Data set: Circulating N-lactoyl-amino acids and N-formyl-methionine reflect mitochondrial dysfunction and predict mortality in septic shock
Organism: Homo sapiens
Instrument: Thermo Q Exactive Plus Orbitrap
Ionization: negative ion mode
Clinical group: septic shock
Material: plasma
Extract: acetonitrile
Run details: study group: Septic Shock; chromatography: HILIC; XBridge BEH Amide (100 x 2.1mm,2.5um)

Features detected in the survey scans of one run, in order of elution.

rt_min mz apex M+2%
3.87 537.234 2.3e5 -
3.87 267.124 1.9e5 -
3.87 167.035 1.2e5 -
3.87 298.043 1.1e5 -
3.87 138.890 8.5e4 -
3.87 95.014 7.4e4 -
3.87 296.063 7.4e4 -
3.89 511.291 8.3e5 -
3.89 317.039 6.8e5 -
3.89 269.067 6.5e5 -
3.89 260.041 5.9e5 -
3.89 219.061 4.9e5 -
3.89 314.029 2.9e5 -
3.89 225.113 2.9e5 -
3.89 308.078 2.0e5 -
3.89 300.182 2.0e5 -
3.89 319.036 2.0e5 -
3.89 251.129 1.9e5 -
3.89 276.799 1.8e5 -
3.89 261.008 1.8e5 -
3.89 332.154 1.6e5 -
3.89 153.869 1.4e5 -
3.89 226.013 1.1e5 -
3.89 99.020 9.6e4 -
3.89 686.695 9.1e4 -
3.89 285.146 8.7e4 -
3.89 155.866 6.6e4 -
3.89 171.832 6.5e4 -
3.89 144.057 5.2e4 -
3.89 117.929 5.0e4 -
3.91 83.025 1.1e6 -
3.91 241.145 6.7e5 -
3.91 197.808 4.7e5 -
3.91 525.271 3.9e5 -
3.91 195.811 3.8e5 -
3.91 203.051 3.4e5 -
3.91 199.805 2.5e5 -
3.91 728.680 2.4e5 -
3.91 229.089 2.2e5 -
3.91 189.034 1.9e5 -
3.91 220.065 1.7e5 -
3.91 189.041 1.7e5 -
3.91 730.676 1.4e5 -
3.91 298.166 1.4e5 -
3.91 169.834 1.2e5 -
3.91 167.837 1.1e5 -
3.91 269.051 1.1e5 -
3.91 611.344 9.4e4 -
3.91 355.188 9.2e4 -
3.91 198.114 8.7e4 -
3.91 196.038 7.6e4 -
3.91 171.116 7.4e4 -
3.91 90.010 6.5e4 -
3.91 199.170 5.8e4 -
3.91 786.639 5.6e4 -
3.91 155.046 5.2e4 -
3.93 201.054 1.0e6 -
3.93 229.145 3.1e5 -
3.93 194.906 2.6e5 -
3.93 153.019 1.6e5 -
3.93 233.103 1.2e5 -
3.93 126.017 1.0e5 -
3.93 132.013 9.2e4 -
3.93 226.060 7.5e4 -
3.93 317.114 7.3e4 -
3.93 788.635 6.3e4 -
3.93 252.122 6.2e4 -
3.93 166.051 5.8e4 -
3.95 388.162 6.4e5 -
3.95 325.081 4.2e5 24
3.95 142.020 2.4e5 -
3.95 170.057 1.1e5 -
3.95 299.028 1.0e5 -
3.95 211.047 9.9e4 -
3.95 315.181 8.5e4 -
3.95 161.082 7.8e4 -
3.95 109.041 7.6e4 -
3.95 804.790 7.5e4 -
3.95 159.066 5.5e4 -
3.95 332.916 5.2e4 -
3.95 193.024 5.1e4 -
3.97 143.035 5.2e5 -
3.97 172.098 5.0e5 -
3.97 83.050 1.3e5 -
3.97 330.138 1.1e5 -
3.97 181.124 1.0e5 -
3.97 236.056 9.8e4 -
3.97 143.108 9.7e4 -
3.97 136.077 6.0e4 -
3.97 129.013 5.7e4 -
3.99 156.013 2.0e5 -
3.99 112.023 1.7e5 -
3.99 323.161 1.3e5 -
3.99 80.965 8.5e4 -
3.99 228.028 7.0e4 -
3.99 321.182 6.3e4 -
3.99 132.921 5.1e4 -
4.01 551.250 8.0e5 -
4.01 116.973 1.6e5 -
4.01 74.962 8.3e4 -
4.01 223.039 7.4e4 -
4.01 255.822 6.6e4 -
4.01 118.970 5.7e4 -
4.01 257.819 5.3e4 -
4.03 230.997 4.2e5 -
4.03 119.947 1.3e5 -
4.03 378.242 5.6e4 -
4.03 171.139 5.6e4 -
4.05 261.041 1.0e6 33
4.05 155.010 8.5e5 -
4.05 539.250 6.7e5 -
4.05 121.030 5.4e5 -
4.05 243.018 3.5e5 -
4.05 285.086 3.4e5 -
4.05 393.050 2.9e5 -
4.05 282.990 2.3e5 -
4.05 239.059 2.2e5 -
4.05 187.072 2.1e5 -
4.05 319.000 2.0e5 -
4.05 209.013 1.8e5 -
4.05 119.017 1.8e5 -
4.05 320.997 1.4e5 -
4.05 127.001 1.3e5 -
4.05 236.035 1.1e5 -
4.05 204.080 1.1e5 -
4.05 175.098 9.3e4 -
4.05 343.044 7.1e4 -
4.05 283.023 6.5e4 -
4.05 185.022 5.0e4 -
4.07 111.020 8.7e5 -
4.07 413.016 8.2e5 -
4.07 515.242 6.5e5 31
4.07 227.104 6.4e5 -
4.07 479.265 6.3e5 -
4.07 443.156 4.4e5 -
4.07 116.051 2.9e5 -
4.07 271.051 2.6e5 -
4.07 391.104 2.3e5 -
4.07 259.013 2.2e5 -
4.07 134.054 2.1e5 -
4.07 525.059 1.7e5 -
4.07 308.078 1.7e5 -
4.07 487.113 1.2e5 -
4.07 263.081 1.1e5 -
4.09 147.030 9.5e5 -
4.09 349.017 3.9e5 -
4.09 280.084 3.9e5 -
4.09 220.065 2.6e5 -
4.09 276.077 2.4e5 -
4.09 273.986 1.5e5 -
4.09 599.224 1.2e5 -
4.11 163.061 1.2e6 -
4.11 147.045 1.2e6 -
4.11 277.074 1.2e6 -
4.11 137.024 1.1e6 -
4.11 233.067 1.1e6 -
4.11 171.027 9.3e5 -
4.11 357.067 9.1e5 -
4.11 264.089 7.3e5 -
4.11 260.082 6.4e5 -
4.11 270.975 4.6e5 -
4.11 360.077 4.1e5 -
4.11 291.996 3.8e5 -
4.11 314.994 3.6e5 -
4.11 256.103 3.3e5 -
4.11 246.075 3.3e5 -
4.11 287.990 3.1e5 -
4.11 206.067 3.1e5 -
4.11 269.088 3.0e5 -
4.11 283.030 2.4e5 -
4.11 263.092 2.4e5 -
4.11 356.070 2.3e5 -
4.11 235.045 2.3e5 -
4.11 269.055 2.1e5 -
4.11 165.069 2.0e5 -
4.11 269.979 1.0e5 -
4.13 261.007 1.0e6 -
4.13 288.986 1.0e6 -
4.13 253.093 9.7e5 -
4.13 314.100 6.8e5 -
4.13 89.484 5.5e5 -
4.13 88.568 5.0e5 -
4.13 185.076 4.2e5 -
4.13 296.043 3.8e5 -
4.13 174.038 3.6e5 -
4.13 207.058 3.4e5 -
4.13 144.045 3.2e5 -
4.13 328.140 2.9e5 -
4.13 227.032 2.9e5 -
4.13 343.067 1.8e5 -
4.13 243.968 1.3e5 -
4.13 117.034 1.3e5 -
4.15 207.077 1.2e6 -
4.15 115.020 1.1e6 -
4.15 593.334 7.2e5 -
4.15 279.099 6.4e5 -
4.15 74.024 4.7e5 -
4.15 93.039 4.7e5 -
4.15 114.024 4.0e5 -
4.15 222.030 3.8e5 -
